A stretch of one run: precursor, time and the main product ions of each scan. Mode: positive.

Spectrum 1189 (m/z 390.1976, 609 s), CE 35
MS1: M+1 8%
m/z 172.096 | 16 / 173.046 | 13 / 190.168 | 29 / 244.131 | 9 / 256.247 | 9 / 261.175 | 7 / 262.249 | 6 / 301.196 | 6 / 319.175 | 43 / 328.117 | 9 / 354.190 | 12 / 355.212 | 28 / 372.279 | 100 / 373.365 | 22

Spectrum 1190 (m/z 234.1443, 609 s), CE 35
m/z 83.890 | 5 / 128.992 | 49 / 147.103 | 4 / 171.067 | 9 / 198.056 | 11 / 199.157 | 4 / 216.096 | 100 / 217.182 | 23

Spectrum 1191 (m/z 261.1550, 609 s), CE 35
m/z 83.917 | 6 / 129.026 | 50 / 130.079 | 3 / 147.037 | 7 / 172.070 | 2 / 186.113 | 13 / 198.039 | 4 / 209.119 | 5 / 225.950 | 65 / 227.138 | 5 / 243.174 | 43 / 244.189 | 100 / 251.776 | 7

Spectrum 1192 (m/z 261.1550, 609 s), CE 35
m/z 129.014 | 27 / 130.045 | 10 / 147.018 | 6 / 157.039 | 10 / 158.009 | 7 / 175.092 | 12 / 202.161 | 5 / 203.143 | 8 / 226.059 | 23 / 227.088 | 24 / 232.071 | 10 / 244.143 | 96 / 245.246 | 100 / 252.900 | 4

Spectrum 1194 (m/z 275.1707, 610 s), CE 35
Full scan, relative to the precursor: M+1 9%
m/z 129.102 | 11 / 147.035 | 13 / 239.243 | 5 / 240.210 | 5 / 257.247 | 59 / 258.197 | 100

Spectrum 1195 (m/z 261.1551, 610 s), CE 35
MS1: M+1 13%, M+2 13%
m/z 83.884 | 4 / 129.073 | 52 / 146.962 | 7 / 186.064 | 15 / 198.138 | 3 / 209.182 | 6 / 225.122 | 5 / 226.083 | 66 / 227.098 | 5 / 243.085 | 49 / 244.136 | 100 / 251.900 | 6

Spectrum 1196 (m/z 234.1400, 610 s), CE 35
m/z 84.012 | 4 / 129.011 | 60 / 147.067 | 3 / 171.000 | 9 / 198.138 | 17 / 199.213 | 6 / 216.089 | 100 / 217.076 | 23

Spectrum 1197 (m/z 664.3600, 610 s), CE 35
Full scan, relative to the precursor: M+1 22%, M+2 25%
m/z 258.102 | 3 / 275.234 | 35 / 289.183 | 4 / 390.190 | 100 / 404.298 | 5 / 452.342 | 7 / 461.418 | 8 / 462.330 | 5 / 470.212 | 3 / 509.501 | 4 / 592.320 | 3 / 645.920 | 14 / 646.686 | 14 / 647.415 | 9

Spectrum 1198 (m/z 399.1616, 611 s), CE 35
m/z 239.145 | 3 / 244.067 | 21 / 249.178 | 24 / 262.130 | 9 / 266.174 | 3 / 267.105 | 100 / 284.241 | 3 / 285.298 | 6 / 363.228 | 35 / 364.237 | 9 / 380.242 | 2 / 381.191 | 30 / 382.263 | 27 / 389.911 | 6

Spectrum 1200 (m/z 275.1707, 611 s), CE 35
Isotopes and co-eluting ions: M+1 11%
m/z 129.007 | 11 / 130.062 | 3 / 146.964 | 13 / 239.109 | 4 / 240.204 | 5 / 257.194 | 51 / 258.145 | 100

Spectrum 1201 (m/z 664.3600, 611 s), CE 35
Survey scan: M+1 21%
m/z 431.302 | 7 / 452.413 | 11 / 461.482 | 60 / 462.438 | 38 / 490.500 | 13 / 502.438 | 6 / 518.253 | 6 / 549.225 | 7 / 590.500 | 9 / 628.468 | 21 / 629.461 | 8 / 645.416 | 40 / 646.455 | 100 / 647.421 | 17

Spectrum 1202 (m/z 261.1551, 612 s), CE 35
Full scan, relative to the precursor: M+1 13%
m/z 83.982 | 4 / 129.083 | 46 / 146.962 | 5 / 172.004 | 3 / 185.954 | 10 / 198.030 | 4 / 209.177 | 4 / 225.189 | 6 / 226.091 | 58 / 227.012 | 4 / 243.104 | 40 / 244.170 | 100 / 252.303 | 4

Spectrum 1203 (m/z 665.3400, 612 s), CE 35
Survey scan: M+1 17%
m/z 275.183 | 12 / 276.102 | 3 / 372.209 | 2 / 390.300 | 100 / 391.166 | 7 / 527.378 | 2 / 629.398 | 6 / 646.575 | 4 / 647.367 | 14

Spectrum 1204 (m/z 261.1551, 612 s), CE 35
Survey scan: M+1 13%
m/z 129.025 | 27 / 130.064 | 11 / 139.946 | 4 / 147.083 | 9 / 157.046 | 14 / 158.024 | 6 / 175.093 | 15 / 203.173 | 11 / 226.116 | 21 / 227.106 | 22 / 232.199 | 13 / 243.199 | 4 / 244.170 | 94 / 245.217 | 100

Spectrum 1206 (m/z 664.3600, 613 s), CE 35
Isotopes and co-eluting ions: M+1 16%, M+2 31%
m/z 461.460 | 30 / 462.398 | 31 / 527.419 | 6 / 535.666 | 6 / 548.523 | 5 / 559.931 | 6 / 602.555 | 6 / 620.401 | 8 / 629.552 | 14 / 630.980 | 5 / 643.476 | 5 / 646.324 | 100 / 647.388 | 14 / 655.207 | 15

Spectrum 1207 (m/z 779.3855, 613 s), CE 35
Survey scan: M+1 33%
m/z 444.484 | 23 / 453.527 | 60 / 556.645 | 45 / 558.608 | 20 / 559.433 | 19 / 588.791 | 21 / 599.322 | 19 / 632.580 | 51 / 642.246 | 54 / 652.544 | 20 / 747.721 | 33 / 760.563 | 21 / 761.447 | 100 / 762.340 | 36

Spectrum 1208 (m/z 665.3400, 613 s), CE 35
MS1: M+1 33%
m/z 275.317 | 14 / 276.313 | 5 / 372.313 | 3 / 390.233 | 100 / 391.313 | 9 / 501.165 | 2 / 519.220 | 2 / 629.419 | 2 / 646.535 | 4 / 647.311 | 9 / 648.366 | 4 / 656.804 | 4

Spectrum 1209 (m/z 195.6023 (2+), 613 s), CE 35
m/z 164.440 | 15 / 172.956 | 52 / 177.910 | 4 / 186.528 | 100 / 319.145 | 14 / 328.182 | 6

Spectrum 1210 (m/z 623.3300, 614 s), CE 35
m/z 275.189 | 5 / 381.327 | 3 / 390.246 | 100 / 424.660 | 4 / 450.396 | 4 / 486.327 | 6 / 491.247 | 4 / 542.010 | 4 / 562.489 | 4 / 568.196 | 6 / 587.366 | 5 / 604.376 | 17 / 605.437 | 57 / 610.815 | 4

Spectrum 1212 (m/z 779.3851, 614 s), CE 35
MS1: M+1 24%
m/z 389.162 | 6 / 390.271 | 100 / 391.395 | 4 / 443.396 | 7 / 447.370 | 4 / 513.276 | 5 / 531.385 | 8 / 558.489 | 5 / 559.198 | 5 / 574.525 | 5 / 625.602 | 6 / 651.417 | 14 / 673.995 | 5 / 761.739 | 7

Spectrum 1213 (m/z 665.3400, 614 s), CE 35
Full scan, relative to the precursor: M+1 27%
m/z 275.059 | 12 / 363.218 | 9 / 462.537 | 16 / 515.760 | 9 / 519.305 | 17 / 528.103 | 16 / 535.207 | 10 / 574.872 | 9 / 593.465 | 11 / 629.415 | 20 / 630.623 | 24 / 647.315 | 100 / 648.367 | 48 / 656.068 | 32

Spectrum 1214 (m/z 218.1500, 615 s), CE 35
m/z 83.956 | 8 / 129.089 | 73 / 147.104 | 9 / 155.124 | 8 / 183.211 | 5 / 200.144 | 100 / 201.076 | 64 / 208.797 | 8

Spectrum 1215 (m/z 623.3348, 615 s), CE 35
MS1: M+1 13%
m/z 390.262 | 40 / 432.252 | 6 / 450.344 | 11 / 461.446 | 6 / 468.411 | 12 / 477.337 | 9 / 486.468 | 13 / 569.425 | 14 / 587.398 | 18 / 588.257 | 15 / 604.431 | 17 / 605.338 | 100 / 606.315 | 6 / 607.287 | 6

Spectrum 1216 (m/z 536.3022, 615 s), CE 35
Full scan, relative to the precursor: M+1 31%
m/z 390.341 | 14 / 407.264 | 24 / 482.361 | 17 / 492.527 | 16 / 499.667 | 14 / 500.553 | 24 / 501.382 | 44 / 506.371 | 13 / 514.538 | 14 / 517.687 | 63 / 518.395 | 100 / 519.215 | 31 / 526.948 | 39 / 527.564 | 18

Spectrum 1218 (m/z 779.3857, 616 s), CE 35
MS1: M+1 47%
m/z 330.018 | 5 / 337.311 | 4 / 390.260 | 100 / 450.254 | 4 / 452.170 | 4 / 461.488 | 4 / 477.542 | 4 / 579.627 | 5 / 641.024 | 5 / 650.500 | 4 / 717.624 | 4 / 749.357 | 4 / 760.344 | 7 / 761.547 | 13

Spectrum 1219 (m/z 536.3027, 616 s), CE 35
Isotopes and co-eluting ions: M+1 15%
m/z 275.330 | 7 / 276.147 | 6 / 372.250 | 5 / 416.437 | 5 / 428.443 | 5 / 462.824 | 5 / 469.968 | 5 / 482.415 | 7 / 500.385 | 13 / 501.349 | 14 / 518.246 | 100 / 519.390 | 31 / 527.200 | 13 / 527.892 | 8

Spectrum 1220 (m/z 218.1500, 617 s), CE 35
m/z 83.892 | 7 / 128.983 | 81 / 147.091 | 9 / 155.023 | 9 / 183.120 | 5 / 200.062 | 100 / 201.144 | 65

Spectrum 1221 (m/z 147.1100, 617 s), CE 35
m/z 129.022 | 11 / 129.988 | 100

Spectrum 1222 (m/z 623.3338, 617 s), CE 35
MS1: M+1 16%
m/z 420.373 | 6 / 450.263 | 8 / 451.315 | 7 / 461.405 | 6 / 468.323 | 15 / 486.305 | 18 / 491.282 | 6 / 569.451 | 10 / 587.268 | 19 / 588.392 | 7 / 604.325 | 8 / 605.394 | 100 / 606.378 | 14 / 614.165 | 7

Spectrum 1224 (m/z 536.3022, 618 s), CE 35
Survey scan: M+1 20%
m/z 275.225 | 10 / 407.164 | 11 / 416.784 | 6 / 452.683 | 5 / 482.443 | 10 / 499.488 | 12 / 500.292 | 27 / 501.347 | 19 / 505.298 | 7 / 517.604 | 63 / 518.355 | 100 / 519.416 | 17 / 526.993 | 23 / 527.883 | 6

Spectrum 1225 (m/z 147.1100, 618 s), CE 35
m/z 129.241 | 18 / 129.987 | 100

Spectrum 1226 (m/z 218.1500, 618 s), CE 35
m/z 83.969 | 8 / 128.997 | 89 / 147.104 | 10 / 155.077 | 10 / 183.221 | 3 / 200.047 | 100 / 201.136 | 78 / 208.855 | 10

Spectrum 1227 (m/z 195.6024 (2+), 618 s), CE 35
m/z 164.484 | 17 / 172.288 | 3 / 172.988 | 53 / 177.907 | 4 / 186.562 | 100 / 319.165 | 18 / 328.129 | 7 / 373.324 | 3

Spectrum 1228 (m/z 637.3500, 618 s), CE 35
m/z 390.256 | 9 / 401.425 | 24 / 433.226 | 14 / 475.424 | 16 / 491.257 | 15 / 518.530 | 10 / 573.339 | 45 / 577.347 | 10 / 583.366 | 21 / 584.369 | 9 / 610.018 | 12 / 619.286 | 100 / 620.408 | 29 / 628.490 | 16

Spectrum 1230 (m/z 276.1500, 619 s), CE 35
m/z 129.068 | 14 / 146.990 | 5 / 232.137 | 3 / 240.097 | 10 / 241.250 | 2 / 258.097 | 100 / 259.198 | 28

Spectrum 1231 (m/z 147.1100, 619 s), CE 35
m/z 129.221 | 18 / 129.998 | 100

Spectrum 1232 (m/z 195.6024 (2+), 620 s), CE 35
m/z 164.434 | 15 / 173.111 | 53 / 177.891 | 4 / 186.524 | 100 / 319.229 | 16 / 328.220 | 7

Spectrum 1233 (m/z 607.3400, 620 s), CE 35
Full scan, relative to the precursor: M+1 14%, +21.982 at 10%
m/z 452.269 | 22 / 478.352 | 19 / 491.388 | 100 / 492.376 | 21 / 519.529 | 10 / 542.428 | 51 / 543.451 | 18 / 570.531 | 9 / 571.419 | 16 / 579.765 | 10 / 588.508 | 66 / 589.420 | 66 / 590.353 | 34 / 598.408 | 19

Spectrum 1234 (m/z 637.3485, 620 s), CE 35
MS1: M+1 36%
m/z 375.938 | 10 / 400.330 | 18 / 401.224 | 16 / 475.487 | 15 / 500.527 | 10 / 505.409 | 12 / 522.227 | 17 / 546.725 | 10 / 572.086 | 20 / 573.552 | 35 / 601.448 | 15 / 607.386 | 9 / 619.435 | 100 / 620.374 | 13

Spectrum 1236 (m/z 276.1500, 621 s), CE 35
m/z 128.989 | 18 / 147.050 | 3 / 232.167 | 5 / 240.187 | 8 / 241.191 | 3 / 257.173 | 7 / 258.151 | 100 / 259.221 | 35

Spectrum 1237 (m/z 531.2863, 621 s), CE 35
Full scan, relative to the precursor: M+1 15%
m/z 385.312 | 3 / 495.325 | 3 / 496.397 | 5 / 497.401 | 2 / 513.358 | 86 / 514.360 | 100

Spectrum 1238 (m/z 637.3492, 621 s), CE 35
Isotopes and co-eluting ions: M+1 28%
m/z 275.316 | 2 / 342.380 | 3 / 390.327 | 100 / 491.250 | 2 / 573.648 | 3 / 619.589 | 12 / 628.682 | 3

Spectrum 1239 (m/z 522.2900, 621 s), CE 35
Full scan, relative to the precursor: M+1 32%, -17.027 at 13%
m/z 198.069 | 9 / 285.153 | 8 / 360.297 | 18 / 376.259 | 10 / 416.385 | 10 / 417.364 | 10 / 458.671 | 11 / 468.488 | 14 / 486.404 | 22 / 503.261 | 11 / 504.388 | 100 / 505.470 | 19 / 513.202 | 21 / 513.996 | 10

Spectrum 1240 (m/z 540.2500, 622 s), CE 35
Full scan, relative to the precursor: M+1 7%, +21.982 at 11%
m/z 248.154 | 2 / 258.157 | 2 / 266.196 | 3 / 275.161 | 4 / 376.308 | 3 / 377.300 | 4 / 385.242 | 2 / 394.328 | 3 / 505.253 | 5 / 522.400 | 100 / 523.329 | 65

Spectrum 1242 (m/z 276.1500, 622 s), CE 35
m/z 128.980 | 17 / 146.963 | 4 / 214.099 | 2 / 232.173 | 4 / 240.143 | 10 / 241.184 | 3 / 258.097 | 100 / 259.147 | 34

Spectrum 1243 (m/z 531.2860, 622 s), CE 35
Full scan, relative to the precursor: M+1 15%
m/z 385.281 | 4 / 495.388 | 4 / 496.368 | 4 / 513.362 | 86 / 514.357 | 100

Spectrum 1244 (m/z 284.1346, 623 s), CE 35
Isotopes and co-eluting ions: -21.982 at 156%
m/z 109.993 | 2 / 130.018 | 4 / 147.001 | 23 / 156.105 | 4 / 209.216 | 3 / 248.170 | 26 / 249.130 | 41 / 266.130 | 100 / 267.150 | 32 / 272.015 | 2

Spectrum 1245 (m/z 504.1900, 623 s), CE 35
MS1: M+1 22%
m/z 275.074 | 2 / 306.078 | 8 / 324.154 | 7 / 325.056 | 3 / 342.239 | 7 / 358.224 | 3 / 366.823 | 3 / 450.277 | 11 / 467.536 | 4 / 468.217 | 19 / 486.141 | 100 / 487.313 | 15

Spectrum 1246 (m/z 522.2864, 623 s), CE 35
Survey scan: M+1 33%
m/z 198.086 | 14 / 332.781 | 14 / 360.246 | 52 / 375.191 | 20 / 376.123 | 11 / 445.475 | 11 / 457.435 | 13 / 468.363 | 18 / 486.451 | 12 / 503.751 | 16 / 504.403 | 100 / 505.369 | 29 / 512.996 | 28 / 513.818 | 20

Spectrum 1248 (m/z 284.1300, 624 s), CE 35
m/z 109.971 | 2 / 130.045 | 4 / 147.006 | 26 / 156.010 | 4 / 248.105 | 21 / 249.127 | 41 / 266.145 | 100 / 267.153 | 41

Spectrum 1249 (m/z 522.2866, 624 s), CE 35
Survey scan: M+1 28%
m/z 248.110 | 20 / 360.292 | 56 / 367.094 | 19 / 406.292 | 13 / 413.893 | 13 / 456.066 | 40 / 468.433 | 37 / 486.347 | 42 / 487.340 | 17 / 495.030 | 19 / 504.266 | 100 / 505.135 | 29 / 513.078 | 84 / 514.044 | 34

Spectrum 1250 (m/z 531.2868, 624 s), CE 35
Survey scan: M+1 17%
m/z 385.265 | 4 / 495.406 | 5 / 496.373 | 5 / 497.418 | 2 / 513.384 | 88 / 514.354 | 100

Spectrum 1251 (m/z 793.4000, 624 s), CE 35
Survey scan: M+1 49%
m/z 461.097 | 12 / 492.267 | 16 / 516.564 | 13 / 534.251 | 14 / 535.717 | 14 / 593.638 | 17 / 619.508 | 13 / 647.568 | 16 / 656.155 | 14 / 739.198 | 19 / 749.448 | 13 / 774.580 | 36 / 775.513 | 100 / 776.562 | 19

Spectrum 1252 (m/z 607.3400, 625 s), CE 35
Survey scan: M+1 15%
m/z 332.126 | 10 / 390.227 | 100 / 403.345 | 6 / 452.084 | 67 / 461.171 | 8 / 470.262 | 6 / 478.367 | 8 / 491.411 | 19 / 492.380 | 19 / 542.469 | 11 / 571.592 | 13 / 588.403 | 37 / 589.429 | 55 / 590.402 | 23

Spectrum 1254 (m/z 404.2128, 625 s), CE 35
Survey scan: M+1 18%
m/z 222.211 | 5 / 223.173 | 4 / 240.088 | 32 / 240.984 | 8 / 258.027 | 54 / 259.102 | 4 / 272.257 | 4 / 276.141 | 13 / 289.236 | 3 / 351.256 | 4 / 368.303 | 8 / 369.262 | 5 / 386.315 | 100 / 387.349 | 57

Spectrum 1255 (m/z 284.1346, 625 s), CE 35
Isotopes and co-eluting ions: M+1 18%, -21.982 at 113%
m/z 109.934 | 3 / 129.928 | 5 / 137.965 | 3 / 147.002 | 24 / 156.074 | 4 / 209.139 | 3 / 248.108 | 21 / 249.106 | 42 / 266.144 | 100 / 267.197 | 40 / 272.164 | 3 / 274.905 | 3 / 278.104 | 2

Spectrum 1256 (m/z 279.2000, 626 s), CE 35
m/z 130.047 | 3 / 146.987 | 12 / 213.976 | 5 / 214.787 | 6 / 221.086 | 3 / 235.102 | 7 / 248.841 | 4 / 255.021 | 5 / 261.126 | 12 / 262.223 | 5 / 267.915 | 3 / 269.865 | 100 / 270.736 | 5 / 273.126 | 5

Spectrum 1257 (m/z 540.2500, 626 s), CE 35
m/z 249.119 | 3 / 257.151 | 3 / 258.166 | 3 / 266.149 | 5 / 275.062 | 4 / 376.312 | 4 / 377.333 | 5 / 385.347 | 3 / 394.378 | 7 / 504.404 | 2 / 505.349 | 8 / 521.279 | 5 / 522.327 | 100 / 523.341 | 82

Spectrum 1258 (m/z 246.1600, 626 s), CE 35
m/z 114.012 | 6 / 140.075 | 3 / 157.044 | 16 / 158.095 | 10 / 175.059 | 27 / 186.094 | 12 / 187.104 | 16 / 211.084 | 14 / 212.220 | 5 / 216.164 | 3 / 228.234 | 32 / 229.154 | 100 / 237.034 | 28 / 237.737 | 6

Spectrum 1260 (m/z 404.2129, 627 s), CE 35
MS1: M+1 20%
m/z 222.095 | 6 / 223.077 | 5 / 240.075 | 41 / 241.096 | 9 / 258.119 | 62 / 259.191 | 4 / 271.256 | 4 / 276.101 | 15 / 351.294 | 4 / 368.198 | 6 / 369.232 | 5 / 385.452 | 15 / 386.317 | 100 / 387.301 | 59

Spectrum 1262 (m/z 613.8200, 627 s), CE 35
m/z 499.350 | 3 / 508.348 | 3 / 577.280 | 3 / 578.377 | 2 / 595.342 | 44 / 596.343 | 100 / 597.416 | 17

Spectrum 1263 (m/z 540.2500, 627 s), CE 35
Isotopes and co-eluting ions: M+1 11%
m/z 257.157 | 3 / 266.182 | 4 / 275.169 | 4 / 376.287 | 5 / 377.261 | 6 / 385.313 | 3 / 394.311 | 5 / 504.416 | 3 / 505.339 | 6 / 521.435 | 5 / 522.352 | 100 / 523.323 | 83

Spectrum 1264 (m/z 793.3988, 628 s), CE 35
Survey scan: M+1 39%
m/z 387.263 | 45 / 461.437 | 43 / 517.438 | 99 / 534.543 | 60 / 535.461 | 56 / 572.484 | 76 / 627.375 | 43 / 646.471 | 100 / 656.113 | 65 / 715.402 | 63 / 757.064 | 77 / 774.587 | 64 / 775.552 | 96 / 776.471 | 75

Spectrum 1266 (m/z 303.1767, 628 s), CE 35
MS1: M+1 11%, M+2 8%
m/z 139.955 | 2 / 157.042 | 12 / 158.088 | 2 / 175.064 | 6 / 241.233 | 2 / 244.263 | 7 / 267.196 | 17 / 268.214 | 9 / 269.221 | 5 / 285.159 | 31 / 286.177 | 100

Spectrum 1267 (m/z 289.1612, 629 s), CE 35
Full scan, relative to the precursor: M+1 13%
m/z 147.054 | 2 / 175.050 | 3 / 254.173 | 4 / 255.179 | 3 / 272.115 | 100

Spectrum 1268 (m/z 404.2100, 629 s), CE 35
m/z 222.099 | 5 / 223.143 | 5 / 240.020 | 39 / 241.167 | 10 / 257.245 | 4 / 258.082 | 56 / 275.044 | 4 / 276.157 | 17 / 289.326 | 5 / 368.247 | 8 / 369.248 | 6 / 385.444 | 17 / 386.329 | 100 / 387.257 | 56

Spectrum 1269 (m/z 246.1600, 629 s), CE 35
m/z 111.982 | 2 / 113.962 | 6 / 115.038 | 2 / 140.106 | 5 / 157.002 | 14 / 158.086 | 10 / 175.075 | 31 / 186.109 | 11 / 187.145 | 19 / 211.142 | 13 / 212.188 | 5 / 216.034 | 2 / 229.138 | 100 / 237.054 | 25

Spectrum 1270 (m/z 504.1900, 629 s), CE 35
m/z 305.970 | 4 / 318.154 | 7 / 324.227 | 8 / 340.224 | 4 / 342.125 | 7 / 357.677 | 4 / 375.259 | 4 / 376.293 | 5 / 450.175 | 15 / 468.114 | 19 / 469.257 | 6 / 485.566 | 26 / 486.283 | 100 / 487.394 | 36

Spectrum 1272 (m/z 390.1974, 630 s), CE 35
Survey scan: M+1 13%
m/z 127.953 | 4 / 172.062 | 17 / 173.055 | 15 / 190.140 | 34 / 244.121 | 5 / 256.075 | 8 / 301.302 | 6 / 319.169 | 44 / 328.176 | 12 / 337.201 | 5 / 354.288 | 11 / 355.187 | 25 / 372.205 | 100 / 373.241 | 20

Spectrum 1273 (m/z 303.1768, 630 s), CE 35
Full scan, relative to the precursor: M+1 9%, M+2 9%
m/z 111.898 | 3 / 139.984 | 2 / 157.058 | 13 / 158.008 | 3 / 175.157 | 4 / 244.137 | 9 / 267.189 | 22 / 268.241 | 9 / 269.249 | 7 / 285.270 | 40 / 286.208 | 100 / 293.956 | 4

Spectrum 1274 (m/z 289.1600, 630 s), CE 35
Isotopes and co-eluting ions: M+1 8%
m/z 175.167 | 3 / 254.262 | 3 / 255.182 | 3 / 271.167 | 5 / 272.156 | 100 / 279.954 | 4

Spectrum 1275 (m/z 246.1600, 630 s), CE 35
m/z 111.865 | 3 / 114.101 | 5 / 140.010 | 3 / 157.078 | 13 / 158.116 | 8 / 175.117 | 23 / 186.095 | 15 / 187.134 | 17 / 211.051 | 11 / 212.077 | 4 / 228.223 | 27 / 229.152 | 100 / 236.982 | 21

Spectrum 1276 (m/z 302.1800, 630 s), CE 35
m/z 112.067 | 57 / 207.221 | 100 / 218.259 | 4 / 231.214 | 12 / 244.158 | 7 / 245.263 | 10 / 266.200 | 11 / 267.234 | 11 / 279.958 | 14 / 285.166 | 5 / 286.217 | 6 / 292.963 | 74 / 294.022 | 63 / 296.264 | 20

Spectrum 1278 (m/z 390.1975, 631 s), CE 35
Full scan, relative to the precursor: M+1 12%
m/z 128.087 | 4 / 172.087 | 17 / 172.979 | 15 / 190.043 | 32 / 244.127 | 5 / 256.205 | 6 / 301.234 | 8 / 319.202 | 45 / 328.182 | 9 / 329.278 | 4 / 354.192 | 9 / 355.279 | 21 / 372.229 | 100 / 373.217 | 22

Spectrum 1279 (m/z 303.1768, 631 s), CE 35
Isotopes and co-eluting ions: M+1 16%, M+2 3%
m/z 140.087 | 2 / 156.995 | 12 / 157.956 | 2 / 175.184 | 5 / 244.297 | 6 / 252.223 | 2 / 267.172 | 19 / 268.166 | 8 / 269.229 | 7 / 285.183 | 30 / 286.183 | 100 / 294.085 | 2

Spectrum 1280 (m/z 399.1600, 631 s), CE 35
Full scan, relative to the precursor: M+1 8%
m/z 226.177 | 3 / 239.116 | 4 / 244.085 | 18 / 249.233 | 33 / 252.158 | 3 / 253.193 | 4 / 262.132 | 11 / 267.095 | 100 / 285.189 | 11 / 363.191 | 38 / 364.344 | 10 / 381.281 | 35 / 382.317 | 27 / 390.023 | 3

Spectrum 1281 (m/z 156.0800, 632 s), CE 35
m/z 95.005 | 3 / 109.907 | 100

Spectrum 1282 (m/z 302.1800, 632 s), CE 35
m/z 112.019 | 61 / 146.965 | 6 / 207.197 | 100 / 231.019 | 7 / 258.298 | 11 / 259.296 | 4 / 266.276 | 5 / 273.811 | 6 / 281.307 | 9 / 284.109 | 29 / 285.031 | 14 / 290.855 | 5 / 292.969 | 38 / 293.774 | 19

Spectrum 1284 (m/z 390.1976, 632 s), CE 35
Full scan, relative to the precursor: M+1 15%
m/z 128.054 | 4 / 172.046 | 18 / 173.000 | 13 / 190.131 | 30 / 226.153 | 4 / 244.105 | 5 / 256.124 | 7 / 301.229 | 7 / 319.267 | 43 / 328.226 | 10 / 354.177 | 8 / 355.217 | 23 / 372.183 | 100 / 373.254 | 19

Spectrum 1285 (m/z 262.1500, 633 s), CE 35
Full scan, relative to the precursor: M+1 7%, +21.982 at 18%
m/z 129.033 | 11 / 130.043 | 7 / 147.013 | 5 / 157.118 | 14 / 158.076 | 14 / 175.142 | 13 / 202.047 | 7 / 203.062 | 14 / 226.124 | 8 / 227.102 | 18 / 228.192 | 5 / 232.207 | 15 / 244.146 | 94 / 245.169 | 100

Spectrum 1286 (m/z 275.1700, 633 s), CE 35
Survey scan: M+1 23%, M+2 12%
m/z 128.999 | 18 / 129.963 | 4 / 147.029 | 16 / 239.171 | 6 / 240.198 | 5 / 257.174 | 49 / 258.157 | 100 / 266.110 | 5 / 269.245 | 3

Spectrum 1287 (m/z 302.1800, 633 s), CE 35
m/z 112.070 | 79 / 156.062 | 6 / 194.961 | 6 / 207.101 | 100 / 211.253 | 6 / 221.779 | 8 / 231.285 | 10 / 245.050 | 11 / 271.713 | 8 / 284.164 | 19 / 285.214 | 31 / 293.093 | 83 / 293.914 | 54 / 295.970 | 21

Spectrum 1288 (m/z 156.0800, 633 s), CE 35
m/z 109.923 | 100

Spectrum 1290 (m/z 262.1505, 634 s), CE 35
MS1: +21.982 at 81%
m/z 129.066 | 10 / 129.975 | 8 / 140.093 | 4 / 147.055 | 6 / 157.066 | 15 / 158.074 | 11 / 175.131 | 16 / 202.110 | 5 / 203.094 | 10 / 226.068 | 10 / 227.123 | 21 / 232.186 | 12 / 244.105 | 80 / 245.122 | 100

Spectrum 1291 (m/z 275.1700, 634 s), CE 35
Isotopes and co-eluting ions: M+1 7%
m/z 129.012 | 20 / 130.014 | 5 / 146.945 | 15 / 186.100 | 2 / 239.155 | 7 / 240.092 | 8 / 257.161 | 48 / 258.137 | 100 / 266.051 | 2 / 269.246 | 4

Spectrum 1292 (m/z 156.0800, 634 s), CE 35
m/z 94.921 | 3 / 109.907 | 100

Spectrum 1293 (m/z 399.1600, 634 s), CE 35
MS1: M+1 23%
m/z 226.076 | 4 / 244.065 | 21 / 249.119 | 24 / 252.085 | 5 / 253.134 | 3 / 262.071 | 9 / 267.108 | 100 / 284.238 | 6 / 285.224 | 6 / 363.198 | 35 / 364.295 | 7 / 380.269 | 6 / 381.207 | 44 / 382.301 | 30

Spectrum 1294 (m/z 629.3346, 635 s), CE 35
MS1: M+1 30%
m/z 272.234 | 15 / 289.200 | 58 / 369.242 | 5 / 387.341 | 8 / 404.257 | 100 / 473.297 | 4 / 483.295 | 3 / 501.257 | 3 / 569.437 | 4 / 593.599 | 4 / 594.405 | 5 / 610.762 | 18 / 611.474 | 82 / 612.517 | 24

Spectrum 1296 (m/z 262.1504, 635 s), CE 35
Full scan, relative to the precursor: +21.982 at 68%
m/z 129.024 | 7 / 130.054 | 8 / 147.110 | 4 / 156.950 | 11 / 157.976 | 13 / 175.089 | 15 / 202.193 | 7 / 203.172 | 11 / 226.148 | 9 / 227.102 | 24 / 228.041 | 6 / 232.133 | 12 / 244.174 | 81 / 245.141 | 100

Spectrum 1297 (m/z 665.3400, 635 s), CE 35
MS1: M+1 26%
m/z 276.120 | 6 / 376.084 | 6 / 390.317 | 100 / 418.247 | 4 / 510.332 | 4 / 533.036 | 4 / 546.220 | 5 / 611.073 | 7 / 621.454 | 6 / 629.511 | 8 / 630.542 | 4 / 646.483 | 4 / 647.456 | 37 / 648.403 | 18

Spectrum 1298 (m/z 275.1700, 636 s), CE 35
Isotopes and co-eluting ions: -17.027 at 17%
m/z 129.073 | 16 / 146.951 | 14 / 186.126 | 2 / 239.223 | 5 / 240.187 | 8 / 257.171 | 55 / 258.145 | 100 / 266.196 | 15 / 269.335 | 2

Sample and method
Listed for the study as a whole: food metagenome, blank sample
Mass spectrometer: LTQ-FT (Thermo Fisher Scientific)
Run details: organism: food metagenome; food: Natto
Study: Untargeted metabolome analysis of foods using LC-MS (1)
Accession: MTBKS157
